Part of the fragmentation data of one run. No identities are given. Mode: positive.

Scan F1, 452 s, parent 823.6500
823.6446 , 100;
727.2194 , 2;
484.3747 , 2;
510.2076 , 2;
621.3225 , 2;
308.3590 , 2;
498.1490 , 2;
612.8596 , 2

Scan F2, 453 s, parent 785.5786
785.5750 , 100;
229.0046 , 5;
692.1421 , 2;
205.2046 , 2;
230.0037 , 2;
646.0845 , 1;
247.0135 , 1;
351.1448 , 1

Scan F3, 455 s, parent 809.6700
809.6655 , 100;
301.2154 , 1;
229.0042 , 1

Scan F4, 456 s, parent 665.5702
171.0138 , 100;
665.5689 , 60;
155.0189 , 20;
391.3055 , 19;
643.5869 , 16;
153.0033 , 11;
172.0135 , 5;
644.5934 , 4;
407.3013 , 3

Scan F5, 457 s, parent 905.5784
905.5802 , 100;
226.9541 , 3;
200.2400 , 3;
329.2453 , 2;
488.7682 , 1;
145.9249 , 1;
651.2553 , 1;
158.9650 , 1;
183.9704 , 1;
169.0212 , 1

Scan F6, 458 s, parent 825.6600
825.6562 , 100;
613.2299 , 2;
691.2784 , 2;
794.5641 , 2;
270.3195 , 2;
222.1656 , 2;
431.6611 , 2;
78.0500 , 2

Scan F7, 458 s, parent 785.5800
785.5739 , 100;
229.0018 , 10;
197.0130 , 2;
230.0047 , 2;
213.0087 , 2;
623.8268 , 2;
232.0753 , 1;
120.9981 , 1

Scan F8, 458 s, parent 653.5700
653.5718 , 100;
185.0295 , 61;
270.3151 , 44;
171.0139 , 35;
169.0370 , 15;
167.0214 , 10;
271.3188 , 10;
153.0052 , 8;
186.0298 , 7;
155.0211 , 7

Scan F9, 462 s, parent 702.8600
226.9513 , 100;
158.9640 , 48;
90.9771 , 38;
362.9260 , 20;
430.9136 , 6;
294.9386 , 5;
227.9545 , 4

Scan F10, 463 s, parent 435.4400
200.2371 , 100;
201.2404 , 14;
270.3151 , 11

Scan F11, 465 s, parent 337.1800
149.0709 , 100;
296.1499 , 84;
337.1844 , 26;
213.1167 , 23;
290.8814 , 15;
150.0745 , 11;
148.0868 , 10;
254.1398 , 9;
297.1540 , 9;
232.8704 , 9

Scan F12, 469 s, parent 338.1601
296.1501 , 100;
297.1536 , 25;
149.0710 , 23;
274.8638 , 15;
292.8803 , 14;
240.9115 , 12;
316.8545 , 7;
248.8890 , 7;
84.9611 , 6;
150.0747 , 6

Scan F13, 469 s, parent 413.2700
413.2655 , 100;
124.0871 , 23;
317.0565 , 23;
301.1460 , 20;
374.1147 , 20;
333.0878 , 13;
310.8507 , 9;
250.9422 , 9;
166.0999 , 8;
189.0182 , 8

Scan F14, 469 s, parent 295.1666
232.9268 , 100;
213.1133 , 89;
250.9371 , 85;
295.1664 , 52;
254.1397 , 24;
237.1131 , 22;
290.8769 , 21;
204.9326 , 20;
246.8875 , 19;
84.9602 , 19

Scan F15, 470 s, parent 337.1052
296.1501 , 100;
337.1042 , 90;
149.0709 , 58;
290.8770 , 25;
272.8717 , 24;
274.8688 , 21;
292.8746 , 20;
213.1132 , 20;
314.8605 , 13;
315.8860 , 12

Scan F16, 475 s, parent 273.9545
84.9611 , 100;
232.9284 , 75;
210.9542 , 49;
250.9418 , 49;
226.8936 , 43;
251.8892 , 43;
194.9110 , 43;
268.9140 , 40;
212.9215 , 36;
228.9612 , 35

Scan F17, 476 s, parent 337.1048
337.1040 , 100;
315.8855 , 12;
296.1516 , 8;
314.8608 , 5;
290.8823 , 4;
84.9608 , 3;
297.8791 , 2;
149.0724 , 2;
314.8242 , 2;
308.8135 , 2

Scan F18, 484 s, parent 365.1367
365.1356 , 100;
90.9781 , 62;
343.8853 , 11;
220.9372 , 11;
315.8919 , 10;
320.8369 , 8;
338.8474 , 7;
338.8089 , 7;
292.8375 , 6;
257.8593 , 5

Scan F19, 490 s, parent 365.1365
365.1363 , 100;
90.9772 , 42;
220.9366 , 11;
343.8824 , 10;
347.3725 , 6

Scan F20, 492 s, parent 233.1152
233.1144 , 100;
193.0004 , 19;
84.9602 , 18;
210.9504 , 14;
193.9303 , 10;
113.9653 , 9;
204.9330 , 7;
99.9877 , 6;
228.9610 , 6;
211.9454 , 6

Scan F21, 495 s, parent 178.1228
178.1252 , 100;
119.0493 , 49;
155.9747 , 32;
174.9875 , 21;
172.9526 , 19;
91.0557 , 13;
147.0460 , 9;
131.9744 , 7;
88.0220 , 7;
98.9846 , 7

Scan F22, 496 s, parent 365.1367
365.1353 , 100;
90.9774 , 34;
320.8369 , 10;
220.9379 , 6;
75.0614 , 5;
248.9650 , 5;
75.0724 , 4

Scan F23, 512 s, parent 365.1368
365.1365 , 100;
90.9780 , 25;
338.8080 , 8;
180.1431 , 6;
315.8892 , 6;
314.2067 , 6;
266.9666 , 5

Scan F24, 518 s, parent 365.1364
365.1357 , 100;
90.9776 , 18;
140.0690 , 8;
220.9365 , 6;
115.1236 , 5

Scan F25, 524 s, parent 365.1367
365.1358 , 100;
90.9779 , 24;
199.1263 , 7;
336.3134 , 6;
315.8896 , 5;
81.9525 , 5

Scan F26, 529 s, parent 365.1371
365.1353 , 100;
90.9781 , 22;
350.7221 , 5;
182.7972 , 4;
76.1099 , 4

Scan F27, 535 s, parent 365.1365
365.1356 , 100;
90.9781 , 25;
314.8959 , 6;
101.0743 , 5

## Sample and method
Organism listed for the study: Homo sapiens
Acquired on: Q Exactive
Preparation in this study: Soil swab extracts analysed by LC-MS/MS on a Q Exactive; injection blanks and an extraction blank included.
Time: 2 days since placement
Material: soil beneath corpse left hip
Setting: pine forest
Health: pre rupture
Treatment: corpse decomposition
Data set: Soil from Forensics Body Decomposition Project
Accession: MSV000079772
